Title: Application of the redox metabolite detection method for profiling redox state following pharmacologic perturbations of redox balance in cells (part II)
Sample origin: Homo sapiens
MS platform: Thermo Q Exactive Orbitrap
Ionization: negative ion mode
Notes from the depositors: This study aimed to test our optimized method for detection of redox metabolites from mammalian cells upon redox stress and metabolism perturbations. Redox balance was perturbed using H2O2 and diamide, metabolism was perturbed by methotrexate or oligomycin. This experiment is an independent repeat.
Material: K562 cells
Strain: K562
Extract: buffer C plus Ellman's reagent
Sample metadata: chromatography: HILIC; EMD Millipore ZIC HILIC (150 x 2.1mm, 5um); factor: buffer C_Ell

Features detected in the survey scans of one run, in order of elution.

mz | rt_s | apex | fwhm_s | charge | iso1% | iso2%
379.015 | 386 | 1.1e5 | 9 | - | - | -
517.212 | 386 | 1.0e5 | 6 | - | - | -
239.077 | 386 | 1.0e5 | 29 | - | - | -
390.049 | 386 | 1.0e5 | 7 | - | - | -
392.036 | 386 | 9.3e4 | 9 | - | - | -
328.049 | 386 | 9.2e4 | 6 | - | - | -
223.029 | 386 | 8.9e4 | 81 | - | - | -
277.992 | 386 | 8.5e4 | 4 | - | - | -
464.917 | 387 | 1.4e5 | 9 | - | - | -
521.008 | 387 | 1.2e5 | 5 | - | - | -
239.060 | 388 | 6.4e5 | 9 | - | - | -
365.036 | 388 | 5.5e5 | 6 | 1 | 20 | -
292.011 | 388 | 4.9e5 | 5 | 1 | 26 | -
135.971 | 388 | 4.0e5 | 156 | - | - | -
565.005 | 388 | 2.9e5 | 6 | 1 | 32 | -
240.012 | 388 | 2.9e5 | 6 | - | - | -
123.015 | 388 | 2.8e5 | 9 | - | - | -
142.015 | 388 | 2.6e5 | 9 | - | - | -
187.073 | 388 | 2.6e5 | 9 | - | - | -
389.012 | 388 | 2.5e5 | 7 | - | - | -
323.037 | 388 | 2.2e5 | 6 | - | - | -
244.007 | 388 | 1.8e5 | 6 | - | - | -
125.995 | 388 | 1.6e5 | 9 | - | - | -
586.994 | 388 | 1.6e5 | 10 | - | - | -
406.993 | 388 | 1.5e5 | 7 | - | - | -
390.037 | 388 | 1.4e5 | 7 | - | - | -
564.009 | 388 | 1.4e5 | 4 | - | - | -
422.230 | 388 | 1.3e5 | 6 | - | - | -
347.038 | 388 | 1.2e5 | 6 | - | - | -
165.992 | 388 | 1.2e5 | 9 | - | - | -
351.012 | 388 | 1.1e5 | 30 | - | - | -
365.177 | 388 | 1.1e5 | 7 | - | - | -
425.003 | 388 | 1.0e5 | 9 | - | - | -
335.063 | 388 | 1.0e5 | 3 | - | - | -
283.069 | 388 | 8.9e4 | 13 | - | - | -
325.041 | 388 | 8.8e4 | 5 | - | - | -
340.204 | 388 | 8.5e4 | 9 | - | - | -
295.025 | 388 | 8.2e4 | 6 | - | - | -
462.968 | 388 | 7.5e4 | 9 | - | - | -
625.952 | 388 | 7.2e4 | 5 | - | - | -
549.970 | 388 | 6.4e4 | 10 | - | - | -
409.044 | 388 | 6.1e4 | 9 | - | - | -
309.102 | 388 | 5.6e4 | 11 | - | - | -
391.033 | 389 | 4.7e5 | 12 | - | - | -
258.985 | 389 | 4.3e5 | 22 | - | - | -
449.969 | 389 | 2.6e5 | 9 | - | - | -
579.001 | 389 | 1.5e5 | 13 | 1 | 17 | -
286.920 | 389 | 1.0e5 | 18 | - | - | -
136.040 | 390 | 7.0e5 | 11 | - | - | -
144.030 | 390 | 4.8e5 | 9 | - | - | -
121.051 | 390 | 3.9e5 | 17 | - | - | -
138.986 | 390 | 3.4e5 | 30 | - | - | -
471.951 | 390 | 3.2e5 | 6 | 1 | 11 | -
126.020 | 390 | 2.4e5 | 9 | - | - | -
336.058 | 390 | 2.4e5 | 9 | - | - | -
131.091 | 390 | 1.4e5 | 24 | - | - | -
137.025 | 390 | 1.2e5 | 9 | - | - | -
350.993 | 390 | 9.6e4 | 9 | - | - | -
556.930 | 390 | 7.9e4 | 5 | - | - | -
168.013 | 390 | 7.8e4 | 54 | - | - | -
364.039 | 390 | 7.3e4 | 5 | - | - | -
600.983 | 390 | 7.0e4 | 5 | - | - | -
288.918 | 390 | 5.8e4 | 15 | - | - | -
298.157 | 390 | 5.5e4 | 7 | - | - | -
350.976 | 392 | 1.8e5 | 27 | - | - | -
146.966 | 393 | 5.6e5 | 7 | - | - | -
203.020 | 393 | 2.9e5 | 11 | - | - | -
116.035 | 393 | 2.1e5 | 11 | - | - | -
253.032 | 393 | 1.9e5 | 10 | - | - | -
183.987 | 393 | 1.4e5 | 9 | - | - | -
122.991 | 393 | 1.3e5 | 61 | - | - | -
273.076 | 393 | 9.8e4 | 7 | - | - | -
98.025 | 393 | 8.8e4 | 20 | - | - | -
202.120 | 393 | 8.0e4 | 9 | - | - | -
213.997 | 393 | 7.9e4 | 11 | - | - | -
501.925 | 393 | 7.2e4 | 7 | - | - | -
234.995 | 393 | 6.4e4 | 4 | - | - | -
279.233 | 393 | 6.3e4 | 57 | - | - | -
256.094 | 394 | 9.3e4 | 11 | - | - | -
231.023 | 394 | 8.6e4 | 7 | - | - | -
137.036 | 395 | 2.0e5 | 13 | - | - | -
176.003 | 395 | 1.1e5 | 9 | - | - | -
74.025 | 395 | 1.0e5 | 11 | - | - | -
203.104 | 395 | 9.7e4 | 9 | - | - | -
272.026 | 395 | 7.1e4 | 9 | - | - | -
119.035 | 397 | 4.0e5 | 35 | - | - | -
338.074 | 397 | 2.5e5 | 9 | - | - | -
226.084 | 397 | 2.1e5 | 12 | - | - | -
269.249 | 397 | 6.8e4 | 46 | - | - | -
394.993 | 397 | 6.5e4 | 18 | - | - | -
608.975 | 397 | 5.9e4 | 29 | 1 | 46 | -
317.019 | 398 | 5.7e4 | 9 | - | - | -
124.992 | 399 | 6.4e5 | 11 | - | - | -
203.068 | 399 | 6.1e5 | 13 | 1 | 8 | -
172.025 | 399 | 1.9e5 | 15 | - | - | -
190.010 | 399 | 1.6e5 | 22 | - | - | -
342.045 | 399 | 1.1e5 | 19 | - | - | -
344.041 | 399 | 1.1e5 | 13 | - | - | -
359.002 | 399 | 1.0e5 | 13 | - | - | -
268.044 | 399 | 8.2e4 | 16 | - | - | -
273.026 | 399 | 7.6e4 | 10 | - | - | -
227.068 | 399 | 6.0e4 | 8 | - | - | -
381.971 | 400 | 6.6e4 | 15 | - | - | -
387.822 | 401 | 2.3e5 | 10 | 1 | 10 | 49
316.740 | 401 | 1.2e5 | 8 | - | - | -
158.003 | 401 | 8.6e4 | 13 | - | - | -
265.044 | 401 | 7.2e4 | 9 | - | - | -
91.022 | 404 | 9.9e5 | 22 | - | - | -
318.933 | 404 | 7.8e5 | 9 | 1 | 7 | -
101.024 | 404 | 5.7e5 | 22 | - | - | -
146.082 | 404 | 3.9e5 | 13 | - | - | -
280.044 | 404 | 1.3e5 | 17 | - | - | -
189.088 | 404 | 1.2e5 | 11 | - | - | -
155.046 | 404 | 1.0e5 | 15 | - | - | -
185.022 | 404 | 1.0e5 | 13 | - | - | -
153.031 | 404 | 7.9e4 | 17 | - | - | -
300.922 | 404 | 7.7e4 | 8 | - | - | -
92.022 | 404 | 7.3e4 | 52 | - | - | -
207.051 | 404 | 6.6e4 | 9 | - | - | -
324.034 | 405 | 1.3e5 | 18 | - | - | -
115.077 | 406 | 4.6e5 | 20 | 1 | 8 | -
112.988 | 406 | 3.9e5 | 17 | - | - | -
81.046 | 406 | 2.9e5 | 22 | - | - | -
334.991 | 406 | 1.3e5 | 18 | - | - | -
293.115 | 406 | 1.0e5 | 12 | - | - | -
110.025 | 406 | 8.2e4 | 102 | - | - | -
227.104 | 406 | 7.2e4 | 15 | - | - | -
296.476 | 406 | 6.6e4 | 17 | 2 | 51 | -
85.030 | 408 | 6.8e5 | 35 | - | - | -
259.130 | 408 | 5.2e5 | 13 | 1 | 11 | -
172.992 | 408 | 1.1e5 | 13 | - | - | -
820.576 | 408 | 1.0e5 | 56 | - | - | -
149.046 | 408 | 1.0e5 | 15 | - | - | -
185.082 | 408 | 6.0e4 | 98 | - | - | -
161.009 | 410 | 9.9e5 | 15 | 1 | 7 | -
121.030 | 410 | 8.9e5 | 26 | - | - | -
353.037 | 410 | 2.6e5 | 11 | 1 | 13 | -
593.961 | 410 | 1.9e5 | 19 | 1 | 29 | 11
76.970 | 410 | 1.9e5 | 115 | - | - | -
152.981 | 410 | 1.1e5 | 50 | - | - | -
372.061 | 411 | 1.4e5 | 11 | - | - | -
99.009 | 412 | 8.9e5 | 37 | 1 | 6 | -
180.034 | 412 | 5.8e5 | 13 | 1 | 7 | -
354.051 | 412 | 1.2e5 | 10 | - | - | -
295.886 | 412 | 1.1e5 | 23 | - | - | -
157.026 | 412 | 6.9e4 | 11 | - | - | -
253.145 | 412 | 5.6e4 | 8 | - | - | -
112.988 | 414 | 4.7e5 | 9 | - | - | -
280.069 | 414 | 2.4e5 | 12 | 1 | 11 | -
170.997 | 414 | 1.6e5 | 17 | - | - | -
116.075 | 414 | 1.1e5 | 11 | - | - | -
369.008 | 414 | 9.7e4 | 31 | - | - | -
193.036 | 414 | 8.3e4 | 24 | - | - | -
117.069 | 414 | 7.6e4 | 11 | - | - | -
171.041 | 414 | 6.8e4 | 28 | - | - | -
192.034 | 414 | 6.4e4 | 22 | - | - | -
228.932 | 414 | 6.2e4 | 20 | - | - | -
533.984 | 414 | 5.8e4 | 17 | - | - | -
275.980 | 414 | 5.5e4 | 22 | - | - | -
458.903 | 416 | 1.4e5 | 26 | - | - | -
395.001 | 416 | 6.7e4 | 16 | - | - | -
111.009 | 417 | 8.7e5 | 24 | - | - | -
122.086 | 417 | 6.1e5 | 13 | - | - | -
194.991 | 417 | 2.0e5 | 48 | - | - | -
159.066 | 417 | 1.9e5 | 15 | - | - | -
396.971 | 417 | 1.2e5 | 12 | - | - | -
215.068 | 417 | 1.2e5 | 24 | - | - | -
116.929 | 417 | 8.9e4 | 52 | - | - | -
149.097 | 417 | 5.5e4 | 24 | - | - | -
93.035 | 419 | 1.2e5 | 117 | - | - | -
158.127 | 419 | 8.1e4 | 102 | - | - | -
325.042 | 419 | 8.0e4 | 9 | - | - | -
105.046 | 419 | 7.4e4 | 50 | - | - | -
152.023 | 419 | 6.4e4 | 13 | - | - | -
242.080 | 419 | 6.3e4 | 20 | - | - | -
169.124 | 419 | 6.2e4 | 48 | - | - | -
152.036 | 419 | 5.7e4 | 54 | - | - | -
114.020 | 419 | 5.7e4 | 83 | - | - | -
213.002 | 421 | 1.6e5 | 22 | - | - | -
122.968 | 421 | 1.2e5 | 46 | - | - | -
387.019 | 421 | 1.1e5 | 31 | - | - | -
188.940 | 421 | 1.1e5 | 37 | - | - | -
348.980 | 422 | 6.0e4 | 19 | - | - | -
121.030 | 423 | 9.8e5 | 9 | - | - | -
304.068 | 423 | 2.1e5 | 15 | 1 | 14 | -
129.014 | 423 | 6.8e4 | 9 | - | - | -
518.964 | 423 | 6.7e4 | 16 | - | - | -
206.047 | 423 | 5.8e4 | 46 | - | - | -
405.030 | 424 | 1.8e5 | 13 | 1 | 16 | -
115.004 | 425 | 6.2e5 | 15 | - | - | -
115.077 | 425 | 4.6e5 | 52 | - | - | -
187.098 | 425 | 3.6e5 | 17 | - | - | -
205.160 | 425 | 1.3e5 | 115 | - | - | -
173.057 | 425 | 1.1e5 | 15 | - | - | -
191.011 | 425 | 7.9e4 | 13 | - | - | -
143.072 | 425 | 7.5e4 | 52 | - | - | -
343.029 | 425 | 7.0e4 | 20 | - | - | -
85.030 | 430 | 7.9e5 | 22 | - | - | -
294.994 | 430 | 9.0e4 | 35 | - | - | -
145.051 | 430 | 5.6e4 | 56 | - | - | -
245.039 | 431 | 1.3e5 | 22 | - | - | -
373.023 | 431 | 8.5e4 | 11 | - | - | -
193.024 | 432 | 2.0e5 | 43 | - | - | -
391.572 | 432 | 1.8e5 | 14 | - | - | -
233.031 | 432 | 1.5e5 | 12 | - | - | -
219.969 | 432 | 7.5e4 | 24 | - | - | -
322.003 | 432 | 7.4e4 | 13 | - | - | -
384.098 | 432 | 7.0e4 | 46 | - | - | -
292.192 | 432 | 6.0e4 | 6 | - | - | -
228.000 | 432 | 5.8e4 | 18 | - | - | -
120.070 | 434 | 4.2e5 | 13 | - | - | -
784.156 | 434 | 3.3e5 | 17 | 1 | 38 | -
114.052 | 434 | 2.7e5 | 11 | - | - | -
103.999 | 434 | 1.8e5 | 130 | - | - | -
114.059 | 434 | 1.8e5 | 13 | 1 | 11 | 96
355.001 | 434 | 1.6e5 | 15 | 1 | 16 | 13
115.053 | 434 | 1.6e5 | 11 | - | - | -
288.073 | 434 | 1.1e5 | 7 | - | - | -
154.049 | 434 | 6.8e4 | 9 | - | - | -
114.024 | 434 | 6.5e4 | 11 | - | - | -
260.013 | 434 | 6.5e4 | 8 | - | - | -
525.046 | 434 | 6.0e4 | 19 | - | - | -
96.978 | 434 | 6.0e4 | 59 | - | - | -
238.031 | 434 | 5.6e4 | 8 | - | - | -
485.204 | 435 | 6.1e4 | 16 | 1 | 31 | -
85.030 | 436 | 8.3e5 | 37 | - | - | -
112.988 | 436 | 4.8e5 | 11 | - | - | -
365.037 | 436 | 3.8e5 | 44 | - | - | -
208.986 | 436 | 1.9e5 | 17 | - | - | -
239.140 | 436 | 1.2e5 | 50 | - | - | -
172.026 | 436 | 9.3e4 | 15 | - | - | -
226.072 | 436 | 7.6e4 | 12 | - | - | -
112.012 | 436 | 7.4e4 | 41 | - | - | -
177.041 | 436 | 7.0e4 | 11 | - | - | -
176.020 | 436 | 6.4e4 | 13 | - | - | -
112.052 | 438 | 2.0e5 | 173 | - | - | -
429.153 | 438 | 1.8e5 | 27 | 1 | 27 | -
384.051 | 438 | 1.3e5 | 72 | 1 | 27 | -
265.057 | 438 | 1.1e5 | 16 | - | - | -
187.109 | 438 | 1.0e5 | 15 | - | - | -
411.142 | 438 | 1.0e5 | 19 | 1 | 7 | 41
155.108 | 438 | 7.7e4 | 56 | - | - | -
185.155 | 438 | 7.3e4 | 111 | - | - | -
173.105 | 438 | 7.0e4 | 69 | - | - | -
212.002 | 438 | 6.8e4 | 13 | - | - | -
201.077 | 438 | 5.9e4 | 28 | - | - | -
198.986 | 438 | 5.6e4 | 39 | - | - | -
376.066 | 440 | 3.5e5 | 18 | 1 | 15 | -
242.041 | 440 | 2.7e5 | 22 | 1 | 9 | 9
218.023 | 440 | 8.3e4 | 19 | - | - | -
171.067 | 440 | 8.2e4 | 106 | - | - | -
338.027 | 440 | 7.8e4 | 23 | - | - | -
157.051 | 440 | 6.9e4 | 15 | - | - | -
427.087 | 440 | 6.5e4 | 18 | - | - | -
398.048 | 440 | 6.5e4 | 12 | - | - | -
351.075 | 443 | 9.2e5 | 11 | 1 | 12 | -
99.009 | 443 | 8.9e5 | 37 | - | - | -
246.062 | 443 | 3.3e5 | 16 | 1 | 15 | -
275.041 | 443 | 3.1e5 | 14 | 1 | 12 | -
573.118 | 443 | 3.0e5 | 15 | 1 | 29 | 12
286.054 | 443 | 2.1e5 | 12 | - | - | -
332.076 | 443 | 2.0e5 | 17 | - | - | -
185.969 | 443 | 1.8e5 | 17 | - | - | -
350.078 | 443 | 1.8e5 | 10 | - | - | -
180.074 | 443 | 1.6e5 | 11 | - | - | -
370.946 | 443 | 1.5e5 | 13 | 1 | 16 | -
350.089 | 443 | 1.1e5 | 12 | - | - | -
392.061 | 443 | 1.0e5 | 16 | - | - | -
360.105 | 443 | 9.5e4 | 12 | - | - | -
342.095 | 443 | 8.8e4 | 10 | - | - | -
216.088 | 443 | 7.5e4 | 19 | - | - | -
421.080 | 443 | 7.3e4 | 16 | 1 | 7 | -
303.036 | 443 | 6.3e4 | 19 | - | - | -
620.006 | 443 | 5.9e4 | 15 | - | - | -
332.136 | 444 | 1.6e5 | 10 | - | - | -
243.051 | 444 | 6.4e4 | 14 | - | - | -
111.009 | 445 | 9.8e5 | 32 | - | - | -
168.078 | 445 | 4.5e5 | 15 | - | - | -
171.030 | 445 | 4.2e5 | 17 | - | - | -
229.959 | 445 | 3.0e5 | 16 | 1 | 10 | 12
350.959 | 445 | 1.8e5 | 15 | 1 | 12 | -
180.060 | 445 | 1.7e5 | 9 | - | - | -
215.020 | 445 | 1.6e5 | 13 | - | - | -
180.058 | 445 | 1.5e5 | 11 | - | - | -
421.117 | 445 | 1.3e5 | 9 | 1 | 19 | -
371.111 | 445 | 1.3e5 | 12 | - | - | -
355.053 | 445 | 1.2e5 | 31 | - | - | -
217.083 | 445 | 1.1e5 | 13 | - | - | -
608.162 | 445 | 1.0e5 | 13 | 1 | 29 | -
300.026 | 445 | 9.6e4 | 15 | - | - | -
144.002 | 445 | 9.3e4 | 30 | - | - | -
344.987 | 445 | 7.7e4 | 12 | - | - | -
108.004 | 445 | 7.0e4 | 63 | - | - | -
265.045 | 445 | 6.5e4 | 10 | - | - | -
174.041 | 445 | 6.3e4 | 32 | - | - | -
302.065 | 445 | 5.6e4 | 16 | - | - | -
586.180 | 446 | 3.1e5 | 11 | 1 | 30 | 4
399.098 | 446 | 1.5e5 | 12 | 1 | 17 | -
368.101 | 446 | 5.9e4 | 10 | - | - | -
354.084 | 447 | 8.8e5 | 13 | 1 | 19 | -
372.095 | 447 | 7.3e5 | 12 | 1 | 16 | 4
405.105 | 447 | 5.5e5 | 15 | 1 | 26 | -
71.014 | 447 | 3.6e5 | 13 | - | - | -
186.087 | 447 | 3.5e5 | 15 | - | - | -
391.155 | 447 | 3.2e5 | 15 | 1 | 17 | 55
204.088 | 447 | 3.1e5 | 13 | - | - | -
262.065 | 447 | 3.0e5 | 15 | - | - | -
163.040 | 447 | 2.3e5 | 15 | - | - | -
394.077 | 447 | 2.0e5 | 15 | - | - | -
311.116 | 447 | 1.7e5 | 10 | - | - | -
349.967 | 447 | 1.5e5 | 13 | - | - | -
196.062 | 447 | 1.0e5 | 11 | - | - | -
181.064 | 447 | 9.7e4 | 13 | - | - | -
189.091 | 447 | 9.6e4 | 11 | - | - | -
292.083 | 447 | 9.6e4 | 11 | - | - | -
119.050 | 447 | 9.4e4 | 15 | - | - | -
389.144 | 447 | 8.9e4 | 9 | - | - | -
320.076 | 447 | 8.6e4 | 15 | - | - | -
574.002 | 447 | 7.6e4 | 11 | - | - | -
212.076 | 447 | 7.4e4 | 17 | - | - | -
595.118 | 447 | 6.7e4 | 13 | 1 | 14 | -
141.019 | 447 | 6.2e4 | 15 | - | - | -
138.968 | 447 | 5.7e4 | 13 | - | - | -
597.133 | 448 | 6.2e4 | 13 | 1 | 37 | -
265.074 | 449 | 8.2e5 | 9 | 1 | 6 | -
279.036 | 449 | 2.0e5 | 11 | 1 | 13 | -
180.075 | 449 | 1.8e5 | 9 | - | - | -
264.078 | 449 | 1.7e5 | 9 | - | - | -
158.003 | 449 | 1.7e5 | 11 | - | - | -
189.077 | 449 | 1.4e5 | 15 | - | - | -
203.052 | 449 | 1.1e5 | 22 | - | - | -
74.991 | 449 | 1.0e5 | 117 | - | - | -
594.212 | 449 | 9.3e4 | 13 | - | - | -
300.040 | 449 | 9.1e4 | 19 | - | - | -
293.052 | 449 | 8.5e4 | 15 | - | - | -
309.101 | 449 | 6.5e4 | 10 | - | - | -
127.077 | 449 | 6.2e4 | 54 | - | - | -
124.988 | 449 | 6.1e4 | 39 | - | - | -
366.086 | 449 | 6.0e4 | 11 | - | - | -
217.036 | 449 | 6.0e4 | 17 | - | - | -
305.033 | 450 | 1.3e5 | 12 | - | - | -
253.002 | 450 | 1.1e5 | 6 | - | - | -
304.048 | 450 | 5.6e4 | 7 | - | - | -
91.022 | 451 | 9.5e5 | 46 | - | - | -
297.047 | 451 | 6.8e5 | 13 | 1 | 9 | -
219.032 | 451 | 6.5e5 | 9 | 1 | 6 | -
218.036 | 451 | 1.7e5 | 9 | - | - | -
212.024 | 451 | 1.1e5 | 13 | - | - | -
308.013 | 451 | 1.0e5 | 9 | - | - | -
250.145 | 451 | 9.2e4 | 47 | - | - | -
236.024 | 451 | 8.3e4 | 17 | - | - | -
179.035 | 451 | 7.2e4 | 13 | - | - | -
149.046 | 453 | 9.8e5 | 13 | - | - | -
341.073 | 453 | 2.0e5 | 12 | 1 | 12 | -
374.997 | 453 | 1.0e5 | 14 | - | - | -
135.045 | 453 | 8.5e4 | 52 | - | - | -
356.037 | 453 | 6.9e4 | 10 | - | - | -
105.046 | 453 | 5.8e4 | 46 | - | - | -
323.063 | 456 | 1.5e5 | 24 | - | - | -
393.093 | 456 | 1.3e5 | 14 | 1 | 19 | -
283.069 | 458 | 9.8e4 | 16 | - | - | -
188.940 | 458 | 8.0e4 | 17 | - | - | -
341.173 | 460 | 7.7e4 | 12 | - | - | -
404.045 | 460 | 6.7e4 | 32 | - | - | -
387.019 | 460 | 6.5e4 | 27 | - | - | -
233.031 | 462 | 1.5e5 | 17 | - | - | -
293.069 | 462 | 1.1e5 | 13 | - | - | -
177.092 | 462 | 9.9e4 | 91 | - | - | -
354.068 | 462 | 7.1e4 | 23 | - | - | -
366.989 | 462 | 6.7e4 | 23 | - | - | -
222.099 | 464 | 2.9e5 | 11 | - | - | -
151.997 | 464 | 1.1e5 | 13 | - | - | -
101.024 | 466 | 8.7e5 | 43 | 1 | 5 | -
113.024 | 466 | 5.0e5 | 9 | - | - | -
259.005 | 466 | 3.1e5 | 11 | 1 | 6 | 6
351.142 | 466 | 7.2e4 | 15 | - | - | -
155.000 | 466 | 6.4e4 | 61 | - | - | -
257.031 | 468 | 1.2e5 | 15 | - | - | -
111.009 | 469 | 9.7e5 | 9 | 1 | 7 | -
383.048 | 469 | 8.0e5 | 89 | - | - | -
159.066 | 469 | 9.5e4 | 15 | - | - | -
158.987 | 469 | 9.3e4 | 13 | - | - | -
118.015 | 469 | 6.8e4 | 89 | - | - | -
142.015 | 469 | 5.7e4 | 24 | - | - | -
227.079 | 469 | 5.7e4 | 11 | - | - | -
383.115 | 470 | 2.2e5 | 14 | 1 | 18 | -
808.124 | 471 | 7.2e5 | 17 | 1 | 29 | 10
254.698 | 471 | 5.1e5 | 13 | - | - | -
132.030 | 471 | 1.9e5 | 15 | - | - | -
378.073 | 471 | 1.2e5 | 16 | - | - | -
255.032 | 471 | 1.2e5 | 13 | 3 | 35 | -
830.105 | 471 | 1.1e5 | 15 | - | - | -
253.093 | 471 | 1.0e5 | 12 | - | - | -
95.014 | 471 | 1.0e5 | 20 | - | - | -
360.131 | 471 | 9.8e4 | 10 | - | - | -
353.158 | 471 | 8.8e4 | 9 | - | - | -
378.086 | 471 | 7.6e4 | 15 | - | - | -
212.018 | 471 | 6.7e4 | 22 | - | - | -
196.029 | 471 | 6.5e4 | 17 | - | - | -
293.051 | 471 | 6.5e4 | 20 | - | - | -
